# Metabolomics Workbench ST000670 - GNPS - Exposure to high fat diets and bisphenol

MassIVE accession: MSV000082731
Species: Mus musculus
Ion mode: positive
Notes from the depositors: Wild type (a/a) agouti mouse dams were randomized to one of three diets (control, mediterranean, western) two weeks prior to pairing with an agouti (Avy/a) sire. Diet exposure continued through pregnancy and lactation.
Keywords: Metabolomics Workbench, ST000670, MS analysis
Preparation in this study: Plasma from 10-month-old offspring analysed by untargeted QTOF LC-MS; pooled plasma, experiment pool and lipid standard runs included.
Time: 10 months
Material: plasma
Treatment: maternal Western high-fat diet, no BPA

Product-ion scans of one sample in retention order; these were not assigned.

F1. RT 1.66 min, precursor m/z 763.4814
ProductMz:
104.1070 184.0728 313.2746 475.2203 478.3237 479.3282 496.3400 497.3550 510.3570 515.3115 515.8150 534.2897 575.5260 577.3691 599.2047 616.1778 745.4306 745.4871 763.4804
rel. int.:
9 2 2 2 5 2 7 1 2 11 3 4 1 100 2 3 1 1 14

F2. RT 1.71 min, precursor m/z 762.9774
ProductMz:
104.1071 184.0736 387.2890 475.2138 478.3274 479.3306 485.7732 496.3385 497.3374 498.7848 510.2999 510.3548 515.3126 515.8140 528.3202 528.8229 534.2913 555.1771 616.1731 658.2778 745.4694 762.9792
rel. int.:
11 5 7 2 9 1 1 7 2 4 4 1 10 3 86 16 5 1 7 2 2 100

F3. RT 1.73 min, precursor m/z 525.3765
ProductMz:
104.1075 105.1103 124.9997 184.0730 185.0759 186.0770 187.0790 258.1116 339.2896 445.2700 504.3440 507.3518 522.3551 523.6864
rel. int.:
4 2 10 100 10 11 3 2 9 4 20 11 27 1

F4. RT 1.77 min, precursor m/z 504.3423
ProductMz:
124.9974 133.0865 163.0150 177.1100 195.1189 239.1485 283.1746 363.2903 426.3550 445.2713 451.3620 468.3871 486.2979 502.7397 504.3440
rel. int.:
2 3 2 7 1 1 65 3 4 4 26 100 3 1 73

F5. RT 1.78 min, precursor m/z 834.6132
ProductMz:
133.0855 177.1115 184.0725 221.1376 522.3484 535.2778 591.3566 594.3106 594.3732 635.3834 817.5893 834.6128
rel. int.:
3 2 4 1 1 2 1 2 22 12 2 100

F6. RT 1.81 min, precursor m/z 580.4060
ProductMz:
104.1080 184.0732 429.3187 504.3458 522.3558 548.3707 580.4072
rel. int.:
1 20 1 5 100 7 9

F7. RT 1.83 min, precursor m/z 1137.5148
ProductMz:
184.0737 504.3436 522.3547 616.1752 625.4525 1043.7026 1133.8705 1137.5255
rel. int.:
1 1 15 6 1 38 1 100

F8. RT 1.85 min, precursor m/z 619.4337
ProductMz:
184.0727 480.3097 492.3400 501.2383 510.3547 560.1741 560.3083 619.4371
rel. int.:
2 1 2 14 14 2 64 100

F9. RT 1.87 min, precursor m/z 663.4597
ProductMz:
133.0858 177.1113 184.0727 415.2541 459.2794 475.3004 599.2908 617.1773 641.4793 658.3696 658.5080 663.4637
rel. int.:
1 1 1 1 11 1 1 1 2 3 43 100

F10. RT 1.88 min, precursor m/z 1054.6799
ProductMz:
133.0862 177.1127 184.0741 459.2809 503.3069 522.3515 532.3341 533.3399 544.3370 545.3398 685.5099 702.4333 702.5350 1043.7047 1044.7001 1054.6877
rel. int.:
1 2 1 1 18 3 1 2 3 1 3 2 100 6 2 36

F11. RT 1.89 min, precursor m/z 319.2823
ProductMz:
147.1188 151.0946 232.9382 298.2760
rel. int.:
4 10 7 100

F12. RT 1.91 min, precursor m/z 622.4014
ProductMz:
124.9991 133.0857 177.1130 184.0730 221.1385 283.1749 327.2027 371.2307 415.2538 478.3312 496.3383 522.3525 555.1667 560.2962 597.4521 614.1843 614.4824 620.4144 622.4012
rel. int.:
1 2 2 40 1 1 1 1 20 1 2 1 1 1 2 4 59 1 100

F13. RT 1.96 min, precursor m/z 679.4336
ProductMz:
184.0726 559.1574 560.1721 617.1749 618.1816 619.1831 619.2852 620.3043 621.3954 636.1913 636.3901 649.1806 661.4114 662.4064 677.2465 679.4368
rel. int.:
8 1 1 2 5 26 1 1 2 1 39 1 1 1 1 100

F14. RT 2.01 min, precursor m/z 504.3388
ProductMz:
71.0730 86.0973 104.1086 224.0684 264.0617 313.1194 444.2706 445.2691 447.1866 504.3392
rel. int.:
1 1 3 1 1 2 1 41 5 100

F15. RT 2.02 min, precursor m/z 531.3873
ProductMz:
119.0861 124.9985 184.0733 185.0764 328.2933 434.2726 493.3477 509.7348 511.3579 531.3846
rel. int.:
2 2 35 9 3 2 13 1 100 81

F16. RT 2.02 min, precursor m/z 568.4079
ProductMz:
104.1070 119.0852 125.0005 184.0724 489.2339 492.3433 510.3538 530.3568 531.2703 531.3881 548.3102 548.3682 568.4045
rel. int.:
1 1 2 35 4 4 76 10 9 4 15 100 9

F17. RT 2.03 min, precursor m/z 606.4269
ProductMz:
125.0001 184.0727 510.3585 522.3549 546.1170 548.3054 548.3681 580.3592 606.4234
rel. int.:
1 40 5 8 1 1 25 100 2

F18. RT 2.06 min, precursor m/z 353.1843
ProductMz:
55.0558 67.0536 81.0730 82.0762 83.0508 119.0824 124.1225 135.1152 137.1323 141.1274 147.0798 147.1168 159.0205 161.1333 211.0518 215.0845 318.2813 319.2990 335.2807 335.2984 336.2964 353.1872
rel. int.:
1 1 2 1 10 1 1 2 1 1 2 5 4 1 2 2 3 3 1 1 24 100

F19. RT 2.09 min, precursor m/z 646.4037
ProductMz:
124.9981 184.0727 535.2728 592.4666 594.3057 594.3760 646.4066
rel. int.:
1 44 1 1 1 70 100

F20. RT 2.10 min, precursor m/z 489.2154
ProductMz:
147.0209 165.0302 175.0141 223.0513 241.0618 244.9982 279.1127 321.0270 335.1750 335.2937 347.0891 352.3186 377.0898 381.0829 433.1523 437.1479 465.3293 489.2143
rel. int.:
16 7 5 2 4 3 2 42 2 2 2 3 100 2 75 2 2 68

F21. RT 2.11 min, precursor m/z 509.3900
ProductMz:
104.1078 147.0209 165.0308 175.0149 184.0739 223.0506 241.0615 271.2055 279.1127 321.0294 335.1763 347.0808 377.0909 381.0883 433.1547 437.1433 453.1212 489.2163 492.2278 506.2493 506.3603 507.7528
rel. int.:
6 11 7 5 5 4 4 2 2 58 3 2 100 2 43 2 3 55 6 8 2 2

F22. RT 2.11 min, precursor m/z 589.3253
ProductMz:
59.0629 119.0856 133.0645 263.1279 307.1181 397.2022 411.1781 531.2734 576.3298 589.3276
rel. int.:
16 3 1 4 1 4 2 24 25 100

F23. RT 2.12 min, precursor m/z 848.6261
ProductMz:
133.0856 177.1127 184.0725 221.1399 503.3072 518.3204 547.3323 589.3266 635.3853 694.4562 743.5518 760.4618 760.5769 760.6365 831.5994 848.6282
rel. int.:
4 3 2 1 1 1 16 2 8 2 2 7 100 1 2 99

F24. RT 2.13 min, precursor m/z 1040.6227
ProductMz:
184.0730 492.3472 508.3750 509.3796 510.3549 532.2808 553.2539 635.3887 760.5766 848.5180 848.6300 1040.6228
rel. int.:
2 2 4 5 100 1 6 3 8 1 34 18

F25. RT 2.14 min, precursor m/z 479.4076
ProductMz:
59.0615 102.1252 102.1409 133.0877 177.1127 184.0885 195.1222 205.1696 239.1471 239.1686 327.2994 377.3275 377.6644 379.2652 394.3536 394.3756 421.2191 479.4017
rel. int.:
9 2 8 4 6 3 65 2 22 7 8 100 7 2 75 5 5 58

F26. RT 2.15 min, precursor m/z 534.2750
ProductMz:
147.0213 184.0719 244.9990 279.1122 283.1765 321.0294 322.0334 323.0309 377.0912 378.0958 379.0970 433.1541 434.1657 435.1602 465.3764 478.2111 482.4031 489.2158 491.2198 508.2446 508.3744 534.2729
rel. int.:
2 7 5 1 2 7 2 2 15 5 7 77 1 6 2 3 11 5 8 4 100 55

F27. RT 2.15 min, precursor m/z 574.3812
ProductMz:
184.0729 184.0947 321.0294 353.3018 377.0904 433.1510 434.1535 435.1561 489.2154 491.2302 493.2039 508.3758 508.3907 518.3608 518.4009 534.2762 534.3464 536.2899 536.3708 556.3728
rel. int.:
31 1 2 1 6 23 3 6 2 1 2 8 3 7 1 18 2 5 100 2

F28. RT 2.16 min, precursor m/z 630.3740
ProductMz:
100.1121 119.0856 184.0732 263.1272 397.2069 433.1522 500.1501 531.2729 534.2981 536.3689 559.1688 571.2958 574.3809 580.4180 598.3820 598.4289 618.1831 618.2238 618.3329 618.3764 618.4794 630.3781
rel. int.:
4 8 2 5 4 2 5 21 2 3 19 2 3 2 18 4 76 3 11 100 4 57

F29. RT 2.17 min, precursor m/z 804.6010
ProductMz:
133.0857 177.1119 184.0727 309.1923 524.3718 531.2719 546.3545 547.3498 548.3542 591.3578 618.1760 618.3831 630.3813 636.3751 636.4214 744.4468 745.4246 768.5046 786.4315 786.5327 787.5802 804.6024
rel. int.:
3 2 6 1 1 1 1 1 1 10 1 2 2 1 15 1 1 1 1 3 1 100

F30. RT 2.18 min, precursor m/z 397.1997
ProductMz:
119.0841 133.0672 135.0801 147.0191 165.0270 175.0151 195.1227 197.1309 313.2063 314.2100 321.0240 331.2155 332.2198 352.3169 377.0913 377.1992 377.2660 377.3018 380.3050 380.3367 395.2235 397.1999
rel. int.:
27 5 4 4 2 4 11 7 3 4 12 3 11 14 42 11 100 10 2 4 9 12

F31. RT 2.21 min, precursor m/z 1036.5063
ProductMz:
119.0850 263.1268 307.1157 397.1971 419.1830 489.2157 489.2829 499.2800 512.2020 531.2712 532.2673 546.3495 547.2592 547.3563 548.2640 548.2983 548.3589 551.4732 553.2537 558.3517 562.3233 1036.5161
rel. int.:
6 3 2 6 2 2 2 11 2 99 3 9 2 14 2 35 12 4 100 21 2 29

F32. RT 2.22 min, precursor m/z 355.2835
ProductMz:
81.0716 93.0783 123.1145 149.1308 161.1340 245.2265 253.1821 263.2362 274.2714 295.1940 313.2053 331.2160 337.2707 349.2222 355.2808
rel. int.:
1 1 1 1 1 2 1 3 1 3 13 18 4 1 100

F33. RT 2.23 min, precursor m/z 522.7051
ProductMz:
86.0963 104.1070 125.0007 184.0727 185.0759 258.1100 313.2045 331.2156 337.2759 339.2892 355.2785 415.2831 455.1364 493.3492 504.3437 510.3576 511.1974 511.3589 520.6885
rel. int.:
3 12 4 100 2 2 3 5 2 3 2 7 16 3 26 3 42 26 2

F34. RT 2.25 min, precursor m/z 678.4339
ProductMz:
133.0860 177.1127 184.0728 399.3235 415.2511 459.2793 489.3536 524.3718 557.1605 612.4733 613.3500 616.1763 617.1810 618.1796 655.4941 660.4176 672.4167 672.5239 676.2371 678.4338
rel. int.:
1 1 22 1 1 12 4 1 2 1 3 5 3 22 1 1 18 45 1 100

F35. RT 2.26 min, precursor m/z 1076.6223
ProductMz:
487.2776 546.3519 721.5056 1069.7129 1070.7200 1076.6161
rel. int.:
10 100 2 89 3 35

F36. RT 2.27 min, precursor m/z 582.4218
ProductMz:
146.9821 184.0733 341.3045 487.2788 506.3626 524.3705 546.3523 582.4236
rel. int.:
4 43 21 39 3 100 51 10

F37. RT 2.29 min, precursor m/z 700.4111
ProductMz:
146.9819 184.0732 498.1525 517.3495 557.1647 571.1848 573.4193 591.4301 616.1752 628.4968 633.1775 633.4537 641.3413 657.1755 658.1759 676.2333 700.4139
rel. int.:
1 2 1 7 3 2 2 1 17 6 2 100 11 2 6 1 53

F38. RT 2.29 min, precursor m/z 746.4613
ProductMz:
184.0732 506.3584 517.3459 523.1455 546.3485 616.1750 633.4538 641.3452 656.1685 658.1798 688.4217 700.1816 700.2197 700.4151 700.5615 728.4687 746.4600
rel. int.:
20 1 2 1 1 1 7 5 1 3 1 1 1 16 1 2 100

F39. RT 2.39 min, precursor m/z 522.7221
ProductMz:
60.0820 86.0971 104.1073 124.9994 184.0724 185.0768 258.1125 339.2917 339.3087 341.3070 504.3415 506.3529
rel. int.:
1 2 13 9 100 2 5 3 2 1 19 6

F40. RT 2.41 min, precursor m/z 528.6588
ProductMz:
104.1079 124.9999 127.0018 184.0735 185.0758 186.0772 187.0799 342.3101 343.3079 449.2932 508.3656 510.3707 526.3750
rel. int.:
2 4 1 42 22 19 2 2 4 2 22 5 100

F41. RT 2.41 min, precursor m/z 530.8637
ProductMz:
119.0855 184.0743 185.0772 186.0772 187.0805 188.0867 263.1283 397.2008 471.3034 472.3106 508.3511 508.3675 510.3725 510.3888 525.3708 526.3753 528.3799
rel. int.:
8 7 5 7 4 1 2 2 7 4 1 3 8 1 1 26 100

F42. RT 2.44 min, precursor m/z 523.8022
ProductMz:
60.0833 86.0979 104.1082 125.0002 163.0156 166.0628 184.0733 258.1099 341.3053 447.2865 506.3599
rel. int.:
2 6 26 11 1 2 100 6 13 5 88

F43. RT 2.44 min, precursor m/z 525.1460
ProductMz:
60.0832 86.0979 87.1008 104.1079 105.1110 125.0002 166.0623 184.0732 185.0762 258.1099 259.1128 341.3049 342.3085 447.2853 448.2890 506.3596 507.3629
rel. int.:
2 5 1 26 9 9 2 100 36 4 2 4 9 1 4 9 78

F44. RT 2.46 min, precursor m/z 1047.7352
ProductMz:
104.1077 184.0734 506.3597 522.6918 524.3687 525.3683 538.3853 627.4692 1044.3721 1047.7283
rel. int.:
1 3 4 1 30 1 1 5 4 100

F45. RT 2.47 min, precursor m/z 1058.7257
ProductMz:
184.0730 506.3590 524.3687 525.3731 538.3849 546.3514 627.4702 1047.7311 1048.7356 1058.7205
rel. int.:
2 4 39 2 1 5 2 100 16 6

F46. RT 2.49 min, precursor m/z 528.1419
ProductMz:
104.1067 105.1100 125.0023 133.0842 177.1117 184.0729 185.0768 186.0780 187.0821 239.1483 283.1750 342.3090 343.3141 478.3334 479.3947 496.3390 496.4214 508.3713 509.3688 510.3709 524.3623 525.3766
rel. int.:
2 1 1 3 5 18 7 11 4 3 47 1 1 3 17 21 100 2 2 8 2 3

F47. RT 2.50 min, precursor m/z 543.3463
ProductMz:
104.1073 184.0739 240.0998 334.9601 341.2384 341.3053 447.2115 465.2264 477.2275 495.2454 496.4173 503.2411 506.2911 506.3602 507.2895 507.3609 510.3755 513.8062 524.3663 527.3795 528.3820 543.3451
rel. int.:
34 11 7 5 4 17 4 4 17 4 10 8 18 64 4 9 4 5 4 16 76 100

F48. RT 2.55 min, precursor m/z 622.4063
ProductMz:
124.9995 165.0905 184.0732 506.2911 532.3737 550.3852 562.3164 622.4070
rel. int.:
1 1 36 1 2 17 1 100

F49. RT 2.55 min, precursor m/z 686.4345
ProductMz:
184.0731 503.3317 506.2912 562.3148 622.3380 622.4053 627.3275 686.4360
rel. int.:
48 2 1 1 9 100 3 96

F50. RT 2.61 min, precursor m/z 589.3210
ProductMz:
59.0623 203.1418 219.1736 391.3391 408.3655 510.2966 525.3654 527.1797 583.2410 583.2629 583.3851 589.3237
rel. int.:
4 4 100 2 2 1 1 2 3 3 48 12

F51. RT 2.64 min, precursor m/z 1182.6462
ProductMz:
487.2771 506.3564 524.3690 525.3711 546.3518 547.3589 1160.6646 1182.6459
rel. int.:
6 2 81 1 100 3 13 44

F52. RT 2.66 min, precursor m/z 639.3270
ProductMz:
184.0733 239.0453 337.0229 338.0270 339.0293 393.0860 394.0896 395.0907 469.1165 470.1198 471.1225 525.1778 526.1818 527.1857 580.3951 581.2422 582.2444 583.2479 621.3076 622.3117 637.2640
rel. int.:
1 1 11 7 3 8 10 4 3 6 4 9 34 22 1 11 92 100 2 5 1

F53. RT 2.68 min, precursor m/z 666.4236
ProductMz:
184.0727 185.0758 186.0770 659.2854 660.2886 666.4228
rel. int.:
15 4 2 100 2 64

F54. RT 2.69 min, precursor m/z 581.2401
ProductMz:
141.0682 147.1154 149.0227 167.0339 191.0686 209.0800 227.0436 239.0451 279.1604 295.1055 337.0243 391.2837 393.0843 413.0528 469.1145 525.1794 579.3989 581.2408
rel. int.:
1 1 23 3 1 1 1 1 2 1 9 7 6 1 3 20 1 100

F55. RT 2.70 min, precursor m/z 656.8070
ProductMz:
337.0219 338.0266 339.0281 393.0856 394.0889 395.0909 469.1197 471.1221 525.1785 526.1851 527.1850 528.1885 581.2412 582.2445 583.2482 584.2503 616.1760 637.3035 638.3055 639.3107 640.3139 654.3300
rel. int.:
3 2 1 2 2 2 1 1 6 4 10 2 21 10 39 12 2 24 7 100 41 3

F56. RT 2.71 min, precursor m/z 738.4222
ProductMz:
102.0918 102.1281 337.0231 394.0891 471.1219 525.1778 526.1801 527.1844 581.2396 582.2443 583.2473 584.2473 616.1702 637.3051 638.3098 639.3104 640.3126 656.3322 657.3387 659.2841 660.2896 738.4211
rel. int.:
2 20 2 1 1 3 2 5 15 5 21 8 2 31 3 27 15 2 2 17 4 100

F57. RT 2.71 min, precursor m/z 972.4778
ProductMz:
525.1790 581.2424 582.2462 637.3052 638.3101 654.3313 655.3346 738.4218 972.4818
rel. int.:
1 11 2 100 19 26 5 1 8

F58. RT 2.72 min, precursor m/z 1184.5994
ProductMz:
119.0855 263.1272 307.1178 397.2004 411.1803 531.2744 546.3527 547.3542 548.2993 581.2428 637.3049 638.3080 654.3303 972.4821 972.9822 1184.5979
rel. int.:
2 1 1 5 2 100 1 1 7 4 27 2 7 5 5 50

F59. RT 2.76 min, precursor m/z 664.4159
ProductMz:
124.9995 184.0728 337.0242 344.3086 393.0856 469.1169 525.1797 552.2596 554.2500 581.2418 637.3037 654.3303 664.4180
rel. int.:
1 29 2 1 3 2 11 1 1 32 28 1 100

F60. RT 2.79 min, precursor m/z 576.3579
ProductMz:
119.0856 133.0644 135.0800 184.0728 235.1477 243.1006 263.1270 307.1169 397.1988 411.1785 531.2729 553.2542
rel. int.:
32 6 1 1 2 1 12 4 12 5 100 17

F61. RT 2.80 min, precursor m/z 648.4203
ProductMz:
119.0860 125.0012 133.0637 184.0727 243.0993 261.1073 263.1276 307.1163 397.1999 411.1785 531.2715 576.3319 576.4062 588.3174 618.1719 648.4218
rel. int.:
3 1 1 31 1 1 8 2 7 4 67 25 5 2 1 100

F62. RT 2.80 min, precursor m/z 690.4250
ProductMz:
184.0725 447.3038 507.3646 527.2363 531.2708 571.3013 576.3196 576.3489 616.1782 630.1750 630.2078 630.2590 630.3541 630.3892 631.3519 631.3885 632.1701 648.1678 648.3572 648.4228 672.4031 690.4323
rel. int.:
22 1 8 1 5 3 2 1 1 2 2 2 3 1 7 1 1 2 1 61 1 100

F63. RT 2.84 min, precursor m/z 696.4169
ProductMz:
59.0629 146.9804 184.0726 469.2675 491.3704 513.3546 519.1469 531.2714 581.5421 589.3268 589.4062 589.4495 592.1747 610.1879 636.3665 637.3461 654.1685 654.2003 661.4178 694.1752 696.4200
rel. int.:
2 1 2 1 1 17 1 3 1 45 1 1 1 1 9 36 6 1 1 1 100
